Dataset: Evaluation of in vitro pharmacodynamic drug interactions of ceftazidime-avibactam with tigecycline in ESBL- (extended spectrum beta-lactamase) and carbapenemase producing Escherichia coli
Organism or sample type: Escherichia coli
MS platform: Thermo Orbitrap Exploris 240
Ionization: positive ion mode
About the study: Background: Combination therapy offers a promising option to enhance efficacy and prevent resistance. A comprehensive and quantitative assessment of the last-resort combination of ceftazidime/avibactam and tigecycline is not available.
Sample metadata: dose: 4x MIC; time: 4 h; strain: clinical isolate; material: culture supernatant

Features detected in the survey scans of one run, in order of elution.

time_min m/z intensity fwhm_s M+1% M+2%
4.80 167.0833 2.6e6 13 - -
4.80 65.7851 2.3e6 16 - -
4.80 190.0861 2.2e6 13 - -
4.80 228.4167 1.5e6 21 - -
4.80 304.1642 1.1e6 4 - -
4.80 178.0861 1.1e6 12 - -
4.80 387.0846 9.3e5 11 - -
4.80 120.0652 9.3e5 4 - -
4.80 245.1283 8.8e5 8 - -
4.80 65.7845 7.3e5 16 - -
4.80 468.2811 6.6e5 19 - -
4.80 554.3176 6.6e5 30 - -
4.80 120.0625 5.8e5 11 - -
4.80 316.1864 5.6e5 20 - -
4.82 264.1359 6.1e6 15 - -
4.82 576.3384 2.1e6 19 - -
4.82 107.0490 1.0e6 17 - -
4.82 229.1078 5.3e5 14 - -
4.83 263.1459 6.6e6 7 - -
4.83 263.1506 2.9e6 18 - -
4.83 509.2389 1.7e6 8 37 -
4.83 214.0861 1.3e6 9 - -
4.83 166.1162 1.2e6 7 - -
4.83 481.2652 1.1e6 12 - -
4.83 547.2521 1.0e6 13 - -
4.83 217.1333 7.0e5 7 - -
4.83 118.0650 6.8e5 13 - -
4.83 171.1028 6.5e5 15 - -
4.85 264.1350 4.1e6 6 - -
4.85 305.1737 3.0e6 11 - -
4.85 409.2161 5.7e5 17 - -
4.86 247.1075 5.0e6 14 19 -
4.86 610.3549 3.4e6 14 31 -
4.86 516.3386 2.4e6 19 25 -
4.86 263.1238 2.0e6 11 - -
4.86 604.2631 6.1e5 8 - -
4.88 72.0806 1.9e6 5 - -
4.88 634.3072 9.2e5 18 - -
4.88 346.2335 7.1e5 17 - -
4.89 263.1584 8.6e5 19 - -
